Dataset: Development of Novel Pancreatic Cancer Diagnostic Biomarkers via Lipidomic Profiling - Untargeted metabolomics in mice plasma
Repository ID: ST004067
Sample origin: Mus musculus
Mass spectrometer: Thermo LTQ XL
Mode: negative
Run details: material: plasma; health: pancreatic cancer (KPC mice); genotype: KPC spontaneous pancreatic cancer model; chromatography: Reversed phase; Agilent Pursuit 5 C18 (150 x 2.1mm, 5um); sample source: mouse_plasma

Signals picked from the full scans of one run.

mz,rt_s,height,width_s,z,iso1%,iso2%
351.1,123,1.0e5,6,-,-,-
220.1,123,6.5e4,5,-,-,-
191.1,124,1.1e5,9,-,-,-
239.1,125,5.9e4,4,-,-,-
390.2,132,3.1e5,7,1,21,-
233.9,132,1.6e5,31,-,-,-
426.2,132,7.1e4,4,-,-,-
235.2,133,1.3e5,10,-,-,-
219.8,142,2.4e5,31,-,-,-
221.8,142,1.7e5,31,-,-,-
164.9,142,1.4e5,77,-,-,-
166.9,142,4.3e4,32,-,-,-
297.2,158,5.3e5,23,1,18,-
233.1,158,1.7e5,4,-,-,-
265.1,158,1.1e5,23,-,-,-
105.0,158,4.3e4,39,-,-,-
189.0,158,3.3e4,8,-,-,-
132.9,158,3.2e4,3,-,-,-
233.2,162,2.4e5,5,-,-,-
103.0,162,1.3e5,57,-,-,-
205.0,162,3.7e4,13,-,-,-
173.0,162,3.6e4,15,-,-,-
242.9,162,3.2e4,7,-,-,-
406.2,168,6.7e4,6,-,-,-
309.2,168,4.6e4,9,-,-,-
369.1,171,1.0e5,15,-,-,-
239.0,171,5.6e4,13,-,-,-
311.2,175,2.0e6,16,1,17,4
379.2,175,1.3e5,16,-,-,-
175.0,178,1.7e5,79,-,-,-
181.0,178,4.0e4,12,-,-,-
242.2,184,2.1e5,6,-,-,-
198.1,184,1.7e5,5,-,-,-
377.2,184,2.3e5,6,-,-,-
427.3,187,8.9e5,6,1,23,-
449.3,187,4.3e5,6,-,-,-
459.3,187,3.9e5,7,-,-,-
293.2,187,3.2e5,7,-,-,-
429.3,187,2.8e5,6,-,-,-
391.3,187,9.5e6,6,1,26,3
325.2,187,3.4e6,10,1,19,4
214.2,187,3.7e5,6,-,-,-
240.2,187,3.5e5,6,-,-,-
393.2,190,1.8e5,14,-,-,-
169.0,190,1.4e5,112,-,-,-
103.0,191,9.5e4,29,-,-,-
164.9,193,5.5e4,7,-,-,-
250.1,194,4.2e5,6,1,15,-
397.2,196,9.7e4,6,-,-,-
337.2,196,8.8e4,5,-,-,-
339.2,199,3.6e6,10,1,21,4
407.2,199,2.5e5,10,-,-,-
277.2,200,1.5e5,6,-,-,-
303.2,200,5.4e4,3,-,-,-
313.1,201,7.8e4,4,-,-,-
391.2,202,1.3e5,5,-,-,-
256.2,202,1.2e5,5,-,-,-
212.2,202,8.2e4,4,-,-,-
323.2,202,6.5e4,4,-,-,-
417.2,205,2.1e5,10,1,25,-
321.2,206,1.2e6,8,1,17,-
611.3,206,1.4e5,9,-,-,-
635.3,206,7.3e4,4,-,-,-
489.3,208,8.4e4,4,-,-,-
249.0,208,5.9e4,17,-,-,-
113.0,208,2.8e5,65,-,-,-
485.3,208,1.5e5,8,-,-,-
562.3,208,5.7e4,3,-,-,-
181.0,210,5.3e4,15,-,-,-
243.2,210,5.2e4,4,-,-,-
257.2,211,7.0e4,19,-,-,-
512.3,213,5.4e4,3,-,-,-
473.3,213,5.1e5,5,1,29,-
586.3,213,6.9e4,3,-,-,-
489.3,214,7.3e4,3,-,-,-
588.5,215,1.8e5,4,1,37,-
587.3,215,9.5e4,4,-,-,-
562.3,216,9.0e4,5,-,-,-
347.2,217,1.3e5,5,-,-,-
278.1,217,1.1e5,4,-,-,-
270.2,218,6.5e4,3,-,-,-
405.2,218,7.1e4,3,-,-,-
613.3,220,5.5e4,3,-,-,-
538.3,221,2.5e5,5,1,27,-
243.2,221,4.8e4,6,-,-,-
613.3,222,7.3e4,2,-,-,-
327.2,224,1.0e5,3,-,-,-
303.2,224,1.6e5,6,-,-,-
250.1,224,8.5e4,6,-,-,-
500.3,225,3.3e5,5,1,25,-
554.3,225,1.2e5,6,-,-,-
566.3,225,1.1e5,4,-,-,-
476.3,225,7.9e5,5,1,23,-
279.2,225,3.9e5,4,-,-,-
249.1,226,1.3e5,4,-,-,-
270.2,227,1.5e5,5,-,-,-
405.2,227,1.5e5,4,-,-,-
612.3,228,3.2e5,4,1,31,-
361.2,228,2.5e5,5,-,-,-
292.1,228,1.7e5,5,-,-,-
